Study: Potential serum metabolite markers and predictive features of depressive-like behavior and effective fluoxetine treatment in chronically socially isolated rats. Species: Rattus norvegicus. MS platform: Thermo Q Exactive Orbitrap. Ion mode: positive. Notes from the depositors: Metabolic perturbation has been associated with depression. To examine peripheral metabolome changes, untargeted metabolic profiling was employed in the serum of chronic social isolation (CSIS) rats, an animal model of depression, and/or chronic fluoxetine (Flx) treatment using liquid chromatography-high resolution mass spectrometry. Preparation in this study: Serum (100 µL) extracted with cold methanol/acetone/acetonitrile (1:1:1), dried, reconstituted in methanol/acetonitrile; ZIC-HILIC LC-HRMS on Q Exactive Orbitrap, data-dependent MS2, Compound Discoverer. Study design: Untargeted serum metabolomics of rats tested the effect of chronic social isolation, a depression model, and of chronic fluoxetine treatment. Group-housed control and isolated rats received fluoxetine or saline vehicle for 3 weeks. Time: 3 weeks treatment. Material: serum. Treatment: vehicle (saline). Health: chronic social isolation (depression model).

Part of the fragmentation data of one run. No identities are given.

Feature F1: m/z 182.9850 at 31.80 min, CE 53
72.937 100%, 90.721 76%

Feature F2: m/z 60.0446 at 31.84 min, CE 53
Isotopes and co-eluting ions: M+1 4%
60.045 100%, 55.075 2%

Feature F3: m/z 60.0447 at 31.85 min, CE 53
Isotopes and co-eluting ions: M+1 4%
53.536 100%

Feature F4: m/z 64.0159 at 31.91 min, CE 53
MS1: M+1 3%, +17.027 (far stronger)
58.462 100%, 57.902 95%, 60.325 92%

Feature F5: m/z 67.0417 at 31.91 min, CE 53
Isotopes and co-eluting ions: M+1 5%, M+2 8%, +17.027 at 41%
66.034 100%, 67.030 77%

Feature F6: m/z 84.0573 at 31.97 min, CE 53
56.050 100%, 67.259 36%, 78.691 32%, 58.976 30%, 70.875 30%

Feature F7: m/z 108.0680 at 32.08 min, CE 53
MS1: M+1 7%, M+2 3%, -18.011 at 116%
50.024 100%

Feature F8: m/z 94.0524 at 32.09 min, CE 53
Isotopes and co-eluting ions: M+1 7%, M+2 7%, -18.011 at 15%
91.948 100%, 91.953 61%, 90.072 52%, 79.956 48%

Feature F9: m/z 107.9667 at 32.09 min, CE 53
106.009 100%, 68.920 88%, 61.797 83%, 83.524 83%

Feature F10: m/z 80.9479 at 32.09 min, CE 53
54.034 100%, 53.998 17%, 77.884 7%, 69.954 5%

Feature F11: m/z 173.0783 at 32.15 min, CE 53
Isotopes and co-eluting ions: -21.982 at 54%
86.097 100%, 91.327 43%, 168.786 40%, 90.877 34%, 88.398 33%, 80.332 31%, 63.120 29%, 51.246 29%, 51.477 29%

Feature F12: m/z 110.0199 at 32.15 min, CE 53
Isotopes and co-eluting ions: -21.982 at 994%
97.375 100%, 50.705 99%, 65.190 82%, 61.971 77%

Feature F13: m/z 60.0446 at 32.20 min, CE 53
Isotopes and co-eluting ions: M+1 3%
60.045 100%, 50.922 1%

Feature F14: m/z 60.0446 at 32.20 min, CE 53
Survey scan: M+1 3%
51.726 100%, 54.369 90%

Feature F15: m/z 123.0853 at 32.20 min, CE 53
123.086 100%, 80.050 16%, 95.061 15%, 96.075 14%, 103.976 11%

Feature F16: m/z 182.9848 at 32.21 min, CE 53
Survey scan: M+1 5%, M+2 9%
72.938 100%, 63.647 90%, 152.912 82%, 140.366 82%, 72.404 76%, 53.287 68%

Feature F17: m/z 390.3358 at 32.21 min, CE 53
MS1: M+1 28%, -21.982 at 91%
91.950 100%, 390.341 56%, 94.932 50%, 95.044 46%

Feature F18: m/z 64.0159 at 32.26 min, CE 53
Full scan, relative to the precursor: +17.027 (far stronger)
52.711 100%

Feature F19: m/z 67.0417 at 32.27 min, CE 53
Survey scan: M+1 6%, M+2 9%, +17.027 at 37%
50.404 100%, 57.485 98%

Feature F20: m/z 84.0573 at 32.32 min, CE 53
56.050 100%, 80.178 39%, 77.513 35%, 52.717 34%

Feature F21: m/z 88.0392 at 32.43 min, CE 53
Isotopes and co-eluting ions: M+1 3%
72.081 100%

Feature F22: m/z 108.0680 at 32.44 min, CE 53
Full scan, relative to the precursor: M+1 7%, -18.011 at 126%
90.423 100%, 54.499 93%, 88.735 91%, 50.316 75%, 56.086 71%

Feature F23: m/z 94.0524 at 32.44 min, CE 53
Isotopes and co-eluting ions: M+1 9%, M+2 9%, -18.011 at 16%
91.953 100%, 60.486 87%, 77.646 73%, 73.249 66%, 61.344 62%, 67.843 59%, 57.324 56%, 55.558 55%

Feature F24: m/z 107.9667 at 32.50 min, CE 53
90.747 100%, 72.072 84%, 55.794 83%, 69.985 80%, 69.397 78%, 58.908 75%

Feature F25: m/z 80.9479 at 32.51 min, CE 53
54.034 100%, 53.998 17%, 66.003 5%

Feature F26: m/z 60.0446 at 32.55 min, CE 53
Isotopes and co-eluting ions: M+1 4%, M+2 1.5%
60.045 100%, 54.376 2%

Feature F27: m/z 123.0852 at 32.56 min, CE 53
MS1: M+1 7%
123.086 100%, 95.069 12%, 80.050 12%, 78.034 11%, 77.917 9%, 68.944 8%, 51.928 8%, 52.919 7%

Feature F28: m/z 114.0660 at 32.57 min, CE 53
65.400 100%, 72.081 99%, 90.781 91%, 72.749 83%, 78.856 81%

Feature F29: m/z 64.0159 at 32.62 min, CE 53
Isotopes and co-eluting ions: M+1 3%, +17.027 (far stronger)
59.160 100%, 64.019 91%

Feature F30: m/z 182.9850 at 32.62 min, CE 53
100.243 100%, 81.082 84%, 107.599 82%, 59.931 80%, 89.852 79%, 51.916 75%

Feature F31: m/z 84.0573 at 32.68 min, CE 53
56.050 100%, 78.006 31%

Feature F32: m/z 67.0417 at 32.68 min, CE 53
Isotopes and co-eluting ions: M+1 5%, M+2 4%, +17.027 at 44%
63.855 100%, 57.975 96%

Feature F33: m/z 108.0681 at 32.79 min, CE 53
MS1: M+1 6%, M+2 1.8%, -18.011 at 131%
80.050 100%, 85.359 99%, 74.405 98%, 84.811 96%, 66.007 93%, 71.250 89%, 54.919 87%, 93.403 85%, 56.223 79%, 68.870 79%, 75.814 78%

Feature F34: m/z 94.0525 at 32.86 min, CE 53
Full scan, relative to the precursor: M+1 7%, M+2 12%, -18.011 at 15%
91.952 100%, 85.163 58%, 54.034 54%

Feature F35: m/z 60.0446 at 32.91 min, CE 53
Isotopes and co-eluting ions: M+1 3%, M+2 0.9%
60.045 100%, 57.798 2%, 53.752 1%

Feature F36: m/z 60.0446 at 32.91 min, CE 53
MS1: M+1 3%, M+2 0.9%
55.216 100%

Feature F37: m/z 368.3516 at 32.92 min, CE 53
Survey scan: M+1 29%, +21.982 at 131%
279.701 100%, 221.936 85%, 113.048 79%, 74.920 70%, 55.055 67%

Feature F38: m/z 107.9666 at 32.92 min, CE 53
69.437 100%, 70.356 92%, 58.651 92%

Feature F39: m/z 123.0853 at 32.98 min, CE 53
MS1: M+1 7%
123.086 100%, 91.949 15%, 90.869 13%

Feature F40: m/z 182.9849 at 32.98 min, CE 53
59.931 100%, 113.042 73%, 56.943 69%, 86.060 58%
